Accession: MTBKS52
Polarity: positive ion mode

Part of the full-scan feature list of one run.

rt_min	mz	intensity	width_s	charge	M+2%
14.00	184.982	7.0e1	60	-	-
14.00	617.370	2.7e1	4	-	-
14.00	142.990	1.9e1	12	-	-
14.00	110.019	1.7e1	4	-	-
14.00	615.347	1.7e1	5	-	-
14.00	165.986	1.6e1	4	-	-
14.01	115.972	2.5e1	3	-	-
14.02	112.520	3.9e1	26	-	-
14.03	241.872	1.8e1	5	-	-
14.05	140.998	4.2e1	19	-	-
14.07	101.075	2.2e1	11	-	-
14.07	145.953	1.9e1	6	-	-
14.08	245.216	3.1e1	4	-	-
14.08	491.133	1.9e1	12	-	-
14.10	243.877	4.4e1	17	-	-
14.11	374.282	6.3e1	5	-	-
14.11	284.903	1.8e1	4	-	-
14.12	417.211	4.2e1	11	-	-
14.12	397.348	1.8e1	5	-	-
14.12	113.967	1.4e1	10	-	-
14.14	457.208	3.2e1	5	-	-
14.14	375.278	1.8e1	5	-	-
14.14	601.379	1.6e1	3	-	-
14.15	336.133	7.6e1	5	-	-
14.15	182.960	3.3e1	13	-	-
14.15	123.118	2.4e1	3	-	-
14.15	223.165	2.3e1	3	-	-
14.16	195.136	1.8e1	3	-	-
14.16	261.214	7.0e1	4	-	-
14.16	281.231	3.1e1	6	-	-
14.16	616.352	3.0e1	7	-	-
14.16	100.015	2.1e1	21	-	-
14.19	269.065	1.7e1	4	-	-
14.21	694.396	5.2e1	6	-	-
14.21	754.419	2.3e1	5	-	-
14.21	609.315	2.3e1	2	-	-
14.21	245.874	1.9e1	10	-	-
14.22	815.324	5.8e1	3	-	-
14.22	691.350	4.2e1	4	-	-
14.22	749.376	4.2e1	3	-	-
14.22	1095.068	3.7e1	3	-	-
14.22	764.320	3.6e1	5	-	-
14.22	807.310	3.5e1	6	-	-
14.22	112.518	3.0e1	6	-	-
14.22	868.228	2.5e1	5	-	-
14.22	726.347	2.1e1	4	-	-
14.22	806.318	5.5e1	3	-	-
14.22	768.322	4.8e1	4	-	-
14.22	551.390	4.7e1	3	-	-
14.22	273.072	4.5e1	4	-	-
14.22	505.316	3.8e1	5	-	-
14.22	140.997	3.5e1	5	-	-
14.22	831.226	3.4e1	4	-	-
14.22	1094.540	2.8e1	4	-	-
14.22	1096.056	2.3e1	5	-	-
14.22	587.314	1.7e1	5	-	-
14.22	808.325	1.6e1	4	-	-
14.23	707.340	7.5e1	4	-	-
14.23	667.327	7.4e1	4	-	-
14.23	738.354	3.3e1	6	-	-
14.23	714.415	2.0e1	5	-	-
14.23	1097.024	1.4e1	4	-	-
14.24	284.901	1.5e1	6	-	-
14.25	867.249	3.2e1	7	-	-
14.25	253.177	1.9e1	5	-	-
14.26	386.171	3.1e1	8	-	-
14.26	487.316	2.9e1	5	-	-
14.27	434.213	2.2e1	5	-	-
14.27	1443.751	1.7e1	3	-	-
14.27	165.989	1.7e1	5	-	-
14.27	353.254	6.3e1	3	-	-
14.27	335.139	4.1e1	3	-	-
14.27	832.230	2.2e1	5	-	-
14.27	254.075	2.1e1	5	-	-
14.28	816.319	2.7e1	4	-	-
14.29	433.215	7.7e1	5	-	-
14.29	263.230	7.3e1	5	-	-
14.29	767.321	7.1e1	9	-	-
14.29	355.266	5.1e1	4	-	-
14.29	769.321	4.4e1	3	-	-
14.29	597.350	3.0e1	3	-	-
14.29	625.276	1.9e1	5	-	-
14.29	387.166	1.7e1	3	-	-
14.30	573.350	6.4e1	4	-	-
14.30	581.352	5.4e1	5	-	-
14.30	540.503	1.5e1	6	-	-
14.31	672.369	7.8e1	3	-	-
14.31	317.198	3.6e1	3	-	-
14.31	650.358	2.2e1	7	-	-
14.31	110.022	1.5e1	15	-	-
14.31	158.957	1.5e1	4	-	-
14.32	182.958	3.2e1	5	-	-
14.32	233.146	1.8e1	6	-	-
14.32	631.328	1.5e1	7	-	-
14.33	457.199	1.7e1	6	-	-
14.33	182.963	2.7e1	10	-	-
14.34	284.898	2.5e1	3	-	-
14.34	608.559	2.0e1	3	-	-
14.34	552.500	1.8e1	4	-	-
14.35	112.520	2.9e1	19	-	-
14.36	550.481	1.5e1	6	-	-
14.37	143.963	5.7e1	9	-	-
14.37	145.956	2.7e1	15	-	-
14.37	290.597	1.8e1	4	-	-
14.37	165.985	1.5e1	6	-	-
14.38	186.979	3.2e1	6	-	-
14.38	115.967	2.5e1	7	-	-
14.38	965.450	2.0e1	4	-	-
14.39	615.178	2.2e1	3	-	-
14.41	613.171	3.6e1	15	-	-
14.42	243.877	5.0e1	6	-	-
14.42	331.261	1.5e1	3	-	-
14.43	466.394	1.8e1	7	-	-
14.43	580.529	1.4e1	4	-	-
14.43	141.982	4.6e1	8	-	-
14.43	158.962	1.8e1	6	-	-
14.44	284.899	2.4e1	3	-	-
14.45	616.543	1.7e1	5	-	-
14.45	633.380	1.7e1	5	-	-
14.46	101.072	2.3e1	10	-	-
14.46	142.992	2.2e1	7	-	-
14.46	608.552	2.2e1	3	-	-
14.46	578.162	2.2e1	5	-	-
14.46	110.018	1.6e1	8	-	-
14.46	552.509	1.5e1	5	-	-
14.47	271.588	1.7e1	9	-	-
14.49	483.242	6.4e1	6	-	-
14.49	369.163	3.8e1	5	-	-
14.49	271.582	2.7e1	6	-	-
14.49	566.526	1.4e1	5	-	-
14.49	571.433	2.1e1	6	-	-
14.49	158.966	1.7e1	5	-	-
14.49	564.496	1.5e1	6	-	-
14.50	988.418	2.4e1	5	-	-
14.50	947.431	2.0e1	6	-	-
14.51	312.249	6.3e1	3	-	-
14.51	270.590	3.7e1	13	-	-
14.51	536.148	2.6e1	7	-	-
14.51	527.203	2.5e1	6	-	-
14.52	512.191	2.2e1	6	-	-
14.52	506.434	2.0e1	7	-	-
14.52	590.535	1.6e1	5	-	-
14.53	186.975	3.3e1	7	-	-
14.53	620.573	1.9e1	11	-	-
14.53	272.080	1.6e1	4	-	-
14.54	141.987	3.1e1	3	-	-
14.54	302.964	2.7e1	6	-	-
14.54	291.592	2.1e1	10	-	-
14.54	540.152	6.7e1	14	-	-
14.54	537.149	3.5e1	10	-	-
14.54	480.422	2.3e1	10	-	-
14.54	527.191	2.3e1	11	-	-
14.54	115.971	2.3e1	3	-	-
14.55	987.423	4.6e1	12	-	-
14.55	685.082	2.6e1	3	-	-
14.55	763.384	2.3e1	3	-	-
14.55	338.322	1.8e1	3	-	-
14.55	502.687	1.8e1	5	2	-
14.55	552.499	1.7e1	3	-	-
14.56	966.445	4.4e1	12	-	-
14.56	543.152	2.3e1	3	-	-
14.56	524.476	1.7e1	3	-	-
14.56	917.422	1.5e1	5	-	-
14.57	290.599	5.1e1	3	-	-
14.58	312.246	5.6e1	8	-	-
14.58	182.961	2.9e1	3	-	-
14.58	245.874	2.4e1	5	-	-
14.58	592.536	1.6e1	7	-	-
14.59	965.444	8.1e1	11	-	-
14.59	270.582	3.2e1	7	-	-
14.59	606.532	1.6e1	7	-	-
14.60	539.655	1.6e1	6	-	-
14.60	1021.374	4.4e1	5	1	79
14.60	511.192	3.7e1	9	-	-
14.60	433.214	2.4e1	5	-	-
14.60	685.064	2.4e1	6	-	-
14.60	594.545	2.1e1	7	-	-
14.60	546.452	1.5e1	4	-	-
14.61	987.439	4.6e1	4	-	-
14.61	576.488	1.8e1	5	-	-
14.62	483.239	7.3e1	13	-	-
14.62	352.302	2.3e1	5	-	-
14.62	494.441	2.3e1	7	-	-
14.62	223.980	2.0e1	5	-	-
14.62	562.488	1.5e1	2	-	-
14.63	145.959	3.4e1	7	-	-
14.63	223.987	2.5e1	8	-	-
14.64	321.172	2.5e1	4	-	-
14.64	110.021	1.6e1	15	-	-
14.64	542.514	1.6e1	5	-	-
14.65	639.071	5.1e1	16	-	-
14.65	140.996	4.4e1	31	-	-
14.65	721.316	2.8e1	5	-	-
14.65	574.486	2.2e1	4	-	-
14.65	564.508	2.0e1	6	-	-
14.65	578.155	2.3e1	3	-	-
14.66	683.304	2.9e1	3	-	-
14.66	1021.353	2.8e1	3	-	-
14.66	497.273	2.6e1	4	-	-
14.66	337.261	2.2e1	11	-	-
